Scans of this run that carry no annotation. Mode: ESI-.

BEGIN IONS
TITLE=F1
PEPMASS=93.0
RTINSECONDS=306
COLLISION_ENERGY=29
92.8 100
71.9 1
END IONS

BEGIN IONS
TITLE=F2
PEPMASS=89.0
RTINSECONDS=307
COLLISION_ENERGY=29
88.8 100
87.7 27
END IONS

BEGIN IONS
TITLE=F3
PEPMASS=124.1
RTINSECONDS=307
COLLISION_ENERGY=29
123.9 100
61.8 30
90.7 21
79.7 20
96.9 9
59.8 7
105.0 6
80.9 5
85.9 3
108.0 2
END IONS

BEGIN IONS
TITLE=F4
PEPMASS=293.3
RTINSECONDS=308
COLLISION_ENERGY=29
275.1 100
171.0 25
185.0 7
END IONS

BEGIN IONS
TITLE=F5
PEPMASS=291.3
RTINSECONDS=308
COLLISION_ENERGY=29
185.0 100
273.2 52
247.1 23
197.2 14
171.0 11
274.2 11
186.1 9
289.2 7
209.0 7
124.9 7
248.2 6
193.1 5
END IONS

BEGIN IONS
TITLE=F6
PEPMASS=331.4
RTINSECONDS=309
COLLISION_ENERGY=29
313.2 100
331.3 25
314.3 23
END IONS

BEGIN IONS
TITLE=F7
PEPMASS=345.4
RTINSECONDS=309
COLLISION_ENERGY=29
313.3 100
331.3 27
314.2 24
332.3 7
END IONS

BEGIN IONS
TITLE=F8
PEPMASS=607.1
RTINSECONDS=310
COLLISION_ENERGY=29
523.2 100
537.2 69
565.1 31
547.0 18
519.1 17
522.6 10
435.0 6
505.1 5
463.0 4
END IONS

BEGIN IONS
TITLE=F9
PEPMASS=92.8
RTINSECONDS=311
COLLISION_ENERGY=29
92.8 100
91.8 10
END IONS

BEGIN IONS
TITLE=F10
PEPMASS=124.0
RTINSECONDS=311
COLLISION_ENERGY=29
123.8 100
61.7 26
90.7 26
79.8 19
79.2 15
104.9 9
59.8 9
96.8 5
END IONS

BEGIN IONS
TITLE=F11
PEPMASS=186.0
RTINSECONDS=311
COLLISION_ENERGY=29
166.9 100
125.0 45
167.8 45
147.9 43
146.9 41
123.8 30
165.7 29
91.8 25
141.0 21
92.8 17
146.1 14
115.9 13
121.8 13
185.9 13
90.8 12
122.8 11
148.9 10
154.1 9
END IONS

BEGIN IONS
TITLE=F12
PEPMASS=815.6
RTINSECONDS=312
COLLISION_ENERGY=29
537.4 100
559.4 88
560.4 22
538.4 20
END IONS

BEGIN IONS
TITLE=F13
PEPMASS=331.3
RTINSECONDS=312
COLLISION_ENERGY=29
313.2 100
331.3 25
314.2 24
END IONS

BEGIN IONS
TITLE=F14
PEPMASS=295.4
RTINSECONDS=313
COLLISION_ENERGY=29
277.2 100
171.0 77
278.2 14
172.1 6
END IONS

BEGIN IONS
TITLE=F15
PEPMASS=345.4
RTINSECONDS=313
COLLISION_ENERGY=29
313.4 100
331.3 25
314.4 21
332.3 7
END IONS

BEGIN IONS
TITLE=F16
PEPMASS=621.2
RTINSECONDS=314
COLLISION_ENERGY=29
537.1 100
551.1 14
579.2 12
561.3 5
END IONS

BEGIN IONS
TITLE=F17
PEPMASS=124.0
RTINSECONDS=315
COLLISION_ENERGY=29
123.8 100
90.8 33
61.5 23
79.8 13
104.8 7
59.9 6
END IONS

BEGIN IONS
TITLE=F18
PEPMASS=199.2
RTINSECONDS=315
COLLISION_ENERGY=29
199.1 100
181.0 5
183.1 2
182.1 1
END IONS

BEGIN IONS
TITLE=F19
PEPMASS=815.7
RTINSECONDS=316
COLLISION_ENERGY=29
537.4 100
559.4 98
560.4 26
538.4 22
END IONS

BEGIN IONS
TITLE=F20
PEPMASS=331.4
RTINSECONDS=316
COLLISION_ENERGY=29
313.3 100
331.3 26
314.3 23
END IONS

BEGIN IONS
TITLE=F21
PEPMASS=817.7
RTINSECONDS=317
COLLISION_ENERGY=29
537.3 100
559.3 66
561.3 40
538.4 33
560.4 31
815.5 16
562.4 10
539.4 8
END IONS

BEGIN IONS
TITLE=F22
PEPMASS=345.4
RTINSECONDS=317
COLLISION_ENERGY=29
313.2 100
331.2 27
314.2 24
332.3 7
END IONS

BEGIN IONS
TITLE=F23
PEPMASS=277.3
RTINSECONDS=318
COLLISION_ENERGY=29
233.2 100
234.2 16
END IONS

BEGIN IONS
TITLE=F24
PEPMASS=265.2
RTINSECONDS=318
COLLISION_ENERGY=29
96.7 100
END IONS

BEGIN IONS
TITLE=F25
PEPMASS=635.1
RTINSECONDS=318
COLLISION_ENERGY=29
551.2 100
593.2 9
467.3 4
END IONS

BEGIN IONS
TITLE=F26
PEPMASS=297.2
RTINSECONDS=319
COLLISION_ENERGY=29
297.2 100
182.9 51
183.9 14
253.2 7
198.0 6
279.3 4
233.1 3
280.9 3
169.8 3
END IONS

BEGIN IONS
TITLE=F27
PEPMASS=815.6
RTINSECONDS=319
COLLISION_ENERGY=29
559.3 100
537.4 80
560.3 23
538.4 20
END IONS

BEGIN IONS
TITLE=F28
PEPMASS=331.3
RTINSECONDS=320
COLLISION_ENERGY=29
313.3 100
331.3 25
314.2 24
END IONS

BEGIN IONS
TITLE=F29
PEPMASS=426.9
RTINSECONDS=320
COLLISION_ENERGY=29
213.0 100
END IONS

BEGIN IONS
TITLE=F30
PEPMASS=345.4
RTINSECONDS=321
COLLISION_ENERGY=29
313.2 100
331.3 26
314.2 22
332.3 7
END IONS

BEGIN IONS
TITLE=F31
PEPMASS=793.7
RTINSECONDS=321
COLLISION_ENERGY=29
537.3 100
538.3 24
224.9 5
END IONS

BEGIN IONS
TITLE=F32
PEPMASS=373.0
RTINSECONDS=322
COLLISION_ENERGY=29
311.2 100
341.4 26
359.2 7
354.4 7
END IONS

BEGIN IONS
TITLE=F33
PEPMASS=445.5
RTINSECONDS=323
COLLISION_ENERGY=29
313.2 100
415.4 37
314.3 21
331.4 18
427.4 15
416.4 13
190.9 11
295.3 6
428.5 4
332.4 4
END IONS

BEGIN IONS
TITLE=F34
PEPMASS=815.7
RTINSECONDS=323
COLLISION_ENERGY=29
559.3 100
537.4 54
560.3 24
538.4 13
END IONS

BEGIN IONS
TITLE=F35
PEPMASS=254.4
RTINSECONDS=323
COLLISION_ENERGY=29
254.4 100
234.3 22
233.4 6
235.2 3
END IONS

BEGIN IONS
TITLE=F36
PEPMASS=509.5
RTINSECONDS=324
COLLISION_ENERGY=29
254.4 100
253.3 6
END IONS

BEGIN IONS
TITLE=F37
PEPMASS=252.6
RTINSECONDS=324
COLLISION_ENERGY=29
233.3 100
252.4 72
232.5 24
205.9 6
160.8 5
END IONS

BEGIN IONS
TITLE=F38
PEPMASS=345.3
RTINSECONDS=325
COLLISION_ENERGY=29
313.3 100
331.3 30
314.3 22
332.2 8
END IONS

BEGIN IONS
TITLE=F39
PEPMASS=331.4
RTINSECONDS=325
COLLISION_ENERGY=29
313.4 100
331.3 25
314.3 21
END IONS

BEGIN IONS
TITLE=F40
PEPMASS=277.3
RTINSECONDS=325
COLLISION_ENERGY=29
233.1 100
259.2 61
275.1 33
234.1 20
260.2 9
179.1 5
END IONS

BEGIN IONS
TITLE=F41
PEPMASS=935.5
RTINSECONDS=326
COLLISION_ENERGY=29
657.2 100
379.2 48
675.2 32
397.1 31
277.3 23
415.4 4
END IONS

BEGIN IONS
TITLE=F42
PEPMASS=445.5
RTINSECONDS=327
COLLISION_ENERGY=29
313.3 100
415.4 37
314.3 20
331.3 17
427.4 15
416.4 14
191.0 12
295.4 5
332.4 5
428.4 4
END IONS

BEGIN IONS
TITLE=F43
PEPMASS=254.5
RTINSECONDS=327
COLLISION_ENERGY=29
254.6 100
235.2 26
237.2 16
234.4 13
236.1 12
209.1 6
233.2 4
211.2 3
185.2 3
82.9 3
160.9 3
222.0 2
226.3 2
179.2 2
240.1 2
101.0 1
139.8 1
178.2 1
END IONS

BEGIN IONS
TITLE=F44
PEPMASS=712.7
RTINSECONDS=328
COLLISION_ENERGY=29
532.5 100
550.6 50
533.5 24
551.6 12
271.3 9
END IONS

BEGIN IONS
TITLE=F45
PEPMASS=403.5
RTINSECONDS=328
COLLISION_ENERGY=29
387.3 100
313.4 76
388.3 30
314.3 18
331.4 16
148.9 11
END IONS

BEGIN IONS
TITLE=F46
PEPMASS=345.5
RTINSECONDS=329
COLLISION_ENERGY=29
313.2 100
331.3 27
314.2 25
332.3 8
END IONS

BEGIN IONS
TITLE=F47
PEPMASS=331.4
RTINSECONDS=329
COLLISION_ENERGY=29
313.3 100
331.3 25
314.2 24
END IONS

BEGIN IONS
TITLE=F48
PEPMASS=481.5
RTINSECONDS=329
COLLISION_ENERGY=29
409.4 100
410.3 20
END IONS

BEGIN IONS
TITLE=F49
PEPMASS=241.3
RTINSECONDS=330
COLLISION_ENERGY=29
241.1 100
225.1 51
181.1 31
224.3 8
223.1 8
197.0 4
222.0 4
END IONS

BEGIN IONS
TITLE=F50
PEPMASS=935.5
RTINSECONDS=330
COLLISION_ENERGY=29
657.2 100
379.0 42
675.2 32
397.3 26
277.3 22
END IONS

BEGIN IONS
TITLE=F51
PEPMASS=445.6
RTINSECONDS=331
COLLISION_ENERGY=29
313.3 100
415.4 38
314.3 22
331.4 17
427.4 14
190.9 13
416.4 12
428.4 6
295.2 5
332.5 5
END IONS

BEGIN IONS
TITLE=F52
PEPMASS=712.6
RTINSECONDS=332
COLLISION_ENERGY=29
532.5 100
550.5 45
533.5 24
551.6 11
271.2 8
END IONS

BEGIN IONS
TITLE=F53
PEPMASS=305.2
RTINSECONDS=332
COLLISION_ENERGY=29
287.3 100
END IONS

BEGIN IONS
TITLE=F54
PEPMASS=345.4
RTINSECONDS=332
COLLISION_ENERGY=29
313.3 100
331.3 27
314.3 23
332.3 8
END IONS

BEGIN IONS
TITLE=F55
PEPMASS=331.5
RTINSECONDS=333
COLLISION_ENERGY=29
313.3 100
331.3 24
314.3 23
END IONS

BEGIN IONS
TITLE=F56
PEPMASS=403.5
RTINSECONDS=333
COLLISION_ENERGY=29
387.3 100
313.4 81
388.3 30
331.4 16
314.3 14
148.9 11
END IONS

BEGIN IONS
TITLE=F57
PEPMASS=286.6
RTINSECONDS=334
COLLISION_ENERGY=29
239.3 100
286.5 50
266.4 41
267.3 17
268.1 15
269.1 10
149.0 8
265.4 8
240.2 6
271.2 5
243.1 4
END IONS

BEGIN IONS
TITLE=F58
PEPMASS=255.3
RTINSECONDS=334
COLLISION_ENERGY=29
255.3 100
237.2 9
238.2 1
211.1 1
END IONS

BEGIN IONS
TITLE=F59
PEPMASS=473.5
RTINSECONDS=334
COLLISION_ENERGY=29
473.4 100
458.3 14
205.1 12
457.4 11
267.1 3
459.3 3
206.1 3
443.3 2
444.4 1
268.1 1
416.3 1
END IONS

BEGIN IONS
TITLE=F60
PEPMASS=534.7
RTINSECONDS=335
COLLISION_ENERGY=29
255.1 100
403.5 27
401.3 16
473.5 12
256.2 11
505.4 8
443.5 8
491.6 8
235.2 7
489.4 6
299.3 6
275.2 6
402.5 5
END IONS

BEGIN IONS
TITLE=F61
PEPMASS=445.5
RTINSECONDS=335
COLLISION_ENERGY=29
313.3 100
415.5 41
314.3 21
331.4 18
416.5 16
427.4 15
191.0 12
428.4 5
295.3 5
END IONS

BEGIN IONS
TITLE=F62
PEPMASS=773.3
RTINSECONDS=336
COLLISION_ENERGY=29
277.2 100
641.7 12
513.2 9
END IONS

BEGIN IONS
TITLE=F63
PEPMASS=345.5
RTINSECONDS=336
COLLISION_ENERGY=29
313.2 100
331.3 27
314.3 24
332.3 7
END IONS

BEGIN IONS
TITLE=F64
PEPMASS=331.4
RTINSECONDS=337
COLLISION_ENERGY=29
313.2 100
331.3 24
314.2 24
END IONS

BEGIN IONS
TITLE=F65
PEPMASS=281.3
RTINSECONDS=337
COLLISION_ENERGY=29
263.2 100
281.2 94
264.2 20
244.9 6
265.0 6
96.8 5
223.1 4
END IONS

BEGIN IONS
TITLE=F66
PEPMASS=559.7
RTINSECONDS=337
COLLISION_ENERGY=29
427.5 100
428.6 31
END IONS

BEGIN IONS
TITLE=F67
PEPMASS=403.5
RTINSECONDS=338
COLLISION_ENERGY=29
387.4 100
313.3 79
388.3 31
314.2 18
331.3 15
148.9 12
END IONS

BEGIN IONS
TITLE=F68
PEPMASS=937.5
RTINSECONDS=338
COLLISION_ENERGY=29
907.5 100
555.4 34
908.6 20
905.5 6
628.3 5
END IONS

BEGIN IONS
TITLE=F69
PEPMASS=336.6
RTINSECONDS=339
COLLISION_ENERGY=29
319.5 100
317.4 59
315.5 47
316.4 24
291.4 18
275.4 13
249.2 11
318.4 9
320.4 6
301.4 6
278.9 6
305.3 5
203.1 5
293.2 4
281.6 4
END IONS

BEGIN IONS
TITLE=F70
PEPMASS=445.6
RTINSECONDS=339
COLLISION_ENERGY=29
313.2 100
415.3 40
314.3 22
331.2 18
416.4 13
427.4 13
191.0 13
428.4 6
295.3 5
332.3 5
END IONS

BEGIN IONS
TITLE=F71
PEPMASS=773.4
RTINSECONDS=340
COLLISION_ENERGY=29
277.3 100
513.1 11
END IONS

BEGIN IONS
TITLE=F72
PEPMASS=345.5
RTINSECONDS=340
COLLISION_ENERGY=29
313.3 100
331.3 27
314.3 23
332.4 7
END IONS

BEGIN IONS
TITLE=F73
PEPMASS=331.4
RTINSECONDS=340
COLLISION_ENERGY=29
313.3 100
314.3 24
331.3 23
END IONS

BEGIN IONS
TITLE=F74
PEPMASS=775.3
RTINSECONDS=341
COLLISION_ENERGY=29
277.2 100
278.2 15
513.1 10
END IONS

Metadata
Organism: Nicotiana tabacum
Sample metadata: material: leaf; method: LC-MS negative ion mode, Thermo LTQ; strain: White Burley
Title: M-CMV infected Nicotiana tabacum
Repository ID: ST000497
